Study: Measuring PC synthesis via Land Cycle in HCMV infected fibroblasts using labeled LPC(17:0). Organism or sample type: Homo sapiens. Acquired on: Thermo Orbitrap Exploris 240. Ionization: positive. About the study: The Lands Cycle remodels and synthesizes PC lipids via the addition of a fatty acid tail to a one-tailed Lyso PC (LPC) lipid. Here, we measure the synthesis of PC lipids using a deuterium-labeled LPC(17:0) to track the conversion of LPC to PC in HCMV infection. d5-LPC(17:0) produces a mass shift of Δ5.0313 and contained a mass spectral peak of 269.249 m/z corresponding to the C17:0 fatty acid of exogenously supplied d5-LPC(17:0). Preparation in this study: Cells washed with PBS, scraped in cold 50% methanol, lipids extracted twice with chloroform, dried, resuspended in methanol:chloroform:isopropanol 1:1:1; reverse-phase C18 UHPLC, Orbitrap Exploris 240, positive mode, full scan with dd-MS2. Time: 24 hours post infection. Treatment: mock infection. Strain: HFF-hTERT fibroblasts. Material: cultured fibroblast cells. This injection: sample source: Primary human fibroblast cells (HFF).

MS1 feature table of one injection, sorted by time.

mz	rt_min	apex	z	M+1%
1471.0369	10.48	1.5e5	1	93
1475.9893	10.48	9.2e4	1	100
914.7810	10.49	1.3e5	1	41
910.8067	10.49	9.3e4	1	62
998.8749	10.49	8.4e4	1	55
822.7544	10.49	7.6e4	1	54
1421.0196	10.53	7.5e4	1	66
812.6551	10.55	2.0e5	1	72
655.5663	10.55	8.7e4	-	-
890.7806	10.56	2.1e5	1	59
896.7473	10.56	1.9e5	1	68
974.8742	10.56	1.2e5	1	88
1454.0012	10.59	9.6e4	1	40
1473.9743	10.60	1.0e5	1	91
1451.9924	10.62	2.2e5	1	82
681.5820	10.62	9.0e4	1	48
1447.0368	10.63	3.5e5	1	84
936.8226	10.63	9.7e4	1	63
764.6765	10.63	8.7e4	1	61
848.7703	10.63	7.8e4	1	59
660.5698	10.66	1.7e5	1	42
744.6633	10.66	9.8e4	1	55
916.7963	10.66	9.7e4	-	-
759.6470	10.67	9.3e4	-	-
1473.0522	10.70	2.1e5	1	101
550.3527	10.70	1.2e5	-	-
874.7858	10.70	1.0e5	1	66
610.4103	10.70	7.9e4	-	-
790.6918	10.70	7.8e4	1	66
1478.0077	10.71	1.2e5	1	103
750.5589	10.71	8.8e4	1	49
1277.3544	10.79	5.2e5	1	112
1276.3534	10.79	4.0e5	-	-
736.7543	10.79	1.1e5	1	50
838.7859	10.80	5.0e5	1	56
824.7703	10.80	1.4e5	1	68
754.6922	10.81	7.7e5	1	48
535.3969	10.81	1.9e5	-	-
759.6475	10.81	1.7e5	1	47
796.7389	10.81	7.6e4	-	-
816.7074	10.82	8.7e4	1	65
740.6766	10.85	1.3e5	1	56
892.7389	10.95	1.9e5	1	60
766.6920	10.96	2.3e5	1	51
976.8327	10.97	1.1e5	1	63
850.7859	10.98	2.0e5	1	67
1475.0672	10.98	1.1e5	1	96
842.7231	10.99	9.2e4	1	64
792.7078	11.04	7.1e5	1	52
876.8015	11.04	6.6e5	1	60
862.7856	11.04	1.3e5	1	62
797.6631	11.05	1.7e5	1	58
1351.3727	11.07	4.5e5	1	111
1350.3723	11.07	3.3e5	-	-
892.7960	11.07	1.4e5	1	51
976.8903	11.07	1.1e5	1	87
953.8357	11.11	1.1e5	-	-
869.7425	11.12	1.1e5	-	-
902.8171	11.16	9.5e5	1	66
860.7702	11.16	1.0e5	1	66
874.7855	11.16	7.8e4	1	52
888.8016	11.17	2.0e5	1	71
780.7078	11.17	1.1e5	-	-
823.6788	11.18	4.4e5	1	49
864.8016	11.21	1.1e5	1	57
781.7111	11.21	8.8e4	-	-
964.8337	11.22	1.9e5	1	68
460.3058	11.22	1.3e5	-	-
764.7855	11.22	7.9e4	1	43
978.8482	11.24	1.0e6	1	69
899.7096	11.24	4.1e5	1	61
936.8025	11.24	1.1e5	1	64
694.6135	11.24	8.5e4	1	64
778.7069	11.24	8.2e4	1	43
866.8170	11.25	1.8e5	1	51
921.7654	11.25	8.2e4	-	-
782.7235	11.26	3.3e5	1	50
851.7012	11.26	9.5e4	-	-
915.8203	11.28	1.5e5	-	-
885.6730	11.29	5.6e5	1	60
849.6944	11.29	5.1e5	1	55
863.6912	11.29	3.2e5	1	57
922.7648	11.29	2.1e5	1	68
768.7077	11.30	4.6e5	1	57
907.7281	11.30	1.6e5	1	75
852.8015	11.31	4.8e5	1	60
950.7950	11.31	4.5e5	1	70
914.8168	11.31	2.7e5	-	-
806.7235	11.31	1.9e5	1	61
773.6634	11.31	1.5e5	1	44
838.7856	11.31	1.3e5	1	55
886.7865	11.31	1.3e5	1	63
900.8011	11.31	9.2e4	1	61
1424.3904	11.35	3.7e5	1	119
617.5273	11.35	9.7e4	-	-
720.6659	11.35	9.5e4	1	46
369.3516	11.36	1.3e5	-	-
799.6787	11.40	5.6e5	1	54
864.8014	11.40	3.2e5	1	66
940.8315	11.40	2.7e5	1	64
836.7706	11.40	1.7e5	1	63
832.7390	11.40	1.6e5	1	74
926.8175	11.40	8.5e4	1	65
868.7390	11.41	1.8e5	-	-
413.2663	11.42	6.0e5	-	-
363.1568	11.44	9.6e4	-	-
875.7099	11.45	6.3e5	1	64
891.6833	11.45	1.0e5	-	-
912.8011	11.47	1.4e5	1	83
862.7858	11.49	6.9e5	1	60
841.6682	11.49	3.1e5	1	60
876.8008	11.49	2.5e5	1	76
414.2701	11.49	1.8e5	-	-
893.6819	11.49	1.2e5	1	59
424.2176	11.49	9.0e4	-	-
899.7099	11.50	1.5e5	-	-
858.7546	11.51	2.0e5	1	72
966.8482	11.52	1.0e6	1	57
938.8169	11.52	4.5e5	1	77
923.7805	11.52	3.3e5	1	78
952.8321	11.52	2.4e5	1	58
917.6984	11.52	2.2e5	1	58
866.8168	11.52	1.9e5	1	59
784.7300	11.52	7.7e4	-	-
688.6026	11.57	9.0e5	1	49
772.6967	11.57	7.9e5	1	61
693.5580	11.57	5.9e5	1	53
381.1674	11.57	3.5e5	-	-
423.2138	11.57	2.7e5	-	-
564.4317	11.57	1.3e5	-	-
758.6806	11.57	1.2e5	-	-
730.6498	11.57	1.0e5	-	-
924.8373	11.57	9.0e4	1	87
921.7733	11.58	1.8e5	-	-
964.8345	11.58	1.8e5	1	48
442.2282	11.58	1.8e5	-	-
575.5034	11.59	9.8e4	-	-
808.7386	11.60	5.2e5	1	61
867.6836	11.61	7.9e5	1	58
1498.4095	11.61	2.0e5	1	105
860.7687	11.61	1.4e5	-	-
1680.4280	11.61	1.2e5	1	94
382.1708	11.61	8.2e4	-	-
902.8164	11.62	5.4e5	1	64
919.6973	11.62	2.7e5	1	65
893.8362	11.62	2.0e5	-	-
909.6684	11.62	1.2e5	1	50
724.5277	11.62	1.1e5	1	56
920.7696	11.63	2.9e5	-	-
813.6936	11.63	1.7e5	1	47
936.6873	11.63	1.2e5	-	-
497.3816	11.63	8.6e4	-	-
441.2975	11.64	9.5e4	-	-
1132.8649	11.64	9.4e4	-	-
892.8298	11.65	3.2e5	-	-
1004.8639	11.65	1.7e5	1	70
884.7701	11.65	1.3e5	1	80
643.5425	11.66	5.1e5	1	48
748.6968	11.66	3.3e5	1	61
722.6810	11.66	3.1e5	1	47
638.5873	11.66	1.2e5	-	-
970.7859	11.66	1.1e5	1	59
502.2928	11.66	1.0e5	-	-
734.6808	11.66	8.6e4	-	-
925.7253	11.66	8.2e4	-	-
664.6025	11.67	4.7e5	1	60
669.5581	11.67	4.2e5	1	44
840.7137	11.70	1.6e5	-	-
221.1172	11.70	8.5e4	-	-
834.7546	11.72	1.0e6	1	69
886.7852	11.72	2.5e5	-	-
962.7028	11.72	1.3e5	1	74
662.6084	11.72	1.1e5	-	-
630.4786	11.72	9.9e4	-	-
1013.7014	11.72	8.0e4	-	-
928.8323	11.73	1.1e6	1	61
893.6990	11.73	9.4e5	1	63
918.8439	11.73	7.6e5	1	67
801.6945	11.73	5.3e5	1	45
945.7130	11.73	3.2e5	1	71
400.1813	11.73	2.4e5	-	-
839.7099	11.73	2.4e5	-	-
1733.4638	11.73	2.2e5	1	40
838.7870	11.73	2.0e5	1	48
601.5219	11.73	1.4e5	-	-
616.4629	11.73	1.4e5	-	-
657.5854	11.73	1.4e5	-	-
1732.4611	11.73	1.3e5	-	-
1728.5110	11.73	1.1e5	-	-
935.6841	11.73	1.1e5	-	-
464.3732	11.73	1.0e5	-	-
478.3890	11.74	4.7e5	-	-
866.8168	11.74	3.3e5	1	82
450.3577	11.74	1.9e5	1	39
946.7856	11.74	1.4e5	1	73
453.2248	11.74	1.3e5	-	-
278.2455	11.74	1.1e5	-	-
588.5103	11.74	1.1e5	-	-
536.4001	11.74	1.1e5	-	-
425.1741	11.74	9.0e4	-	-
